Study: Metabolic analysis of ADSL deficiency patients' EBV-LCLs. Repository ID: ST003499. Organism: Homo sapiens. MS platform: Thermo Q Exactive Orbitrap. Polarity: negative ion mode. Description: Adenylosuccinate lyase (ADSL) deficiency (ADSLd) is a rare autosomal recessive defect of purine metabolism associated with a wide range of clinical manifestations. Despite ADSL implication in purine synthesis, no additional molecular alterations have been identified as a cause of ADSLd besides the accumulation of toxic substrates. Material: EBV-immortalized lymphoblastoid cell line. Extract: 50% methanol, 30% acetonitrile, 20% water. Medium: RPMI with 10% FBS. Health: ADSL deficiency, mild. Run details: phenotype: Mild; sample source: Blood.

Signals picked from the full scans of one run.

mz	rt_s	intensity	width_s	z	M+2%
369.994	541	1.2e5	13	-	-
383.115	541	1.1e5	15	-	-
209.067	541	6.7e4	23	-	-
283.079	541	5.3e4	68	-	-
163.113	541	5.0e4	15	-	-
265.048	542	3.1e5	10	-	-
290.089	542	1.9e5	14	-	-
328.125	542	1.3e5	10	-	-
293.016	542	1.1e5	11	-	-
335.937	542	1.1e5	11	-	-
294.013	542	7.3e4	15	-	-
375.929	542	6.0e4	6	-	-
218.067	542	4.9e4	25	-	-
269.965	544	2.0e5	13	-	-
72.009	544	1.4e5	19	-	-
74.025	544	1.3e5	34	-	-
84.991	544	8.4e4	119	-	-
268.740	544	5.3e4	10	-	-
154.037	544	5.2e4	6	-	-
209.082	544	5.2e4	15	-	-
219.190	544	4.8e4	8	-	-
124.002	545	3.5e5	6	-	-
229.972	545	1.4e5	29	-	-
523.966	545	6.7e4	5	-	-
416.962	545	6.4e4	6	-	-
219.143	545	5.1e4	24	-	-
125.900	546	3.4e5	13	-	-
308.099	546	3.3e5	15	1	-
376.969	546	1.7e5	13	-	-
272.063	546	6.2e4	11	-	-
208.098	546	6.0e4	8	-	-
269.249	546	4.9e4	13	-	-
247.982	547	1.7e5	28	-	-
457.994	547	1.2e5	19	-	-
280.983	547	7.1e4	15	-	-
225.077	547	5.3e4	103	-	-
245.044	547	5.1e4	15	-	-
126.012	549	5.2e5	6	-	-
334.082	549	5.2e5	16	1	-
79.957	549	2.7e5	13	-	-
124.122	549	2.4e5	9	-	-
123.991	549	1.9e5	18	-	-
378.098	549	1.4e5	22	-	-
79.956	549	9.4e4	5	-	-
313.052	549	9.3e4	14	-	-
147.066	549	6.6e4	116	-	-
94.978	549	6.4e4	30	-	-
815.028	549	5.5e4	10	-	-
193.087	549	5.2e4	20	-	-
299.969	550	2.3e5	23	-	-
124.020	550	1.9e5	13	-	-
114.936	550	9.6e4	11	-	-
176.056	550	7.8e4	70	-	-
123.993	551	4.1e5	14	-	-
290.988	551	6.9e4	16	-	-
216.088	551	5.4e4	14	-	-
201.041	551	5.0e4	16	-	-
124.022	553	4.9e5	9	-	-
147.030	553	4.2e5	38	-	-
521.034	553	2.4e5	14	-	-
123.996	553	1.2e5	10	-	-
305.045	553	1.1e5	27	-	-
793.046	553	8.6e4	13	-	-
217.072	553	7.1e4	32	-	-
108.046	553	6.5e4	5	-	-
335.096	554	3.1e5	20	-	-
499.052	554	2.4e5	13	-	-
273.000	554	2.3e5	19	-	-
543.016	554	1.9e5	18	-	-
396.019	554	1.2e5	14	-	-
668.031	554	1.1e5	16	-	-
145.062	554	9.2e4	18	-	-
624.067	554	8.1e4	11	-	-
92.026	554	7.2e4	22	-	-
165.996	554	6.6e4	8	-	-
121.992	554	6.0e4	16	-	-
207.990	555	4.2e5	18	-	-
197.976	555	1.2e5	18	-	-
93.018	555	1.0e5	27	-	-
111.947	555	7.1e4	8	-	-
771.063	555	6.6e4	9	-	-
482.092	555	5.8e4	10	-	-
304.980	555	5.4e4	8	-	-
245.067	555	5.3e4	8	-	-
311.114	555	4.8e4	13	-	-
125.004	556	3.6e5	15	-	-
243.088	556	9.5e4	72	-	-
190.016	556	9.3e4	11	-	-
646.049	556	9.1e4	14	-	-
149.024	556	6.1e4	62	-	-
207.830	556	5.7e4	11	-	-
191.108	556	5.3e4	16	-	-
124.004	558	5.7e5	11	-	-
79.958	558	3.0e5	11	-	-
124.014	558	2.9e5	18	-	-
298.972	558	2.2e5	19	-	-
124.047	558	1.0e5	9	-	-
357.940	558	8.1e4	15	-	-
286.978	558	6.9e4	18	-	-
250.020	558	6.1e4	9	-	-
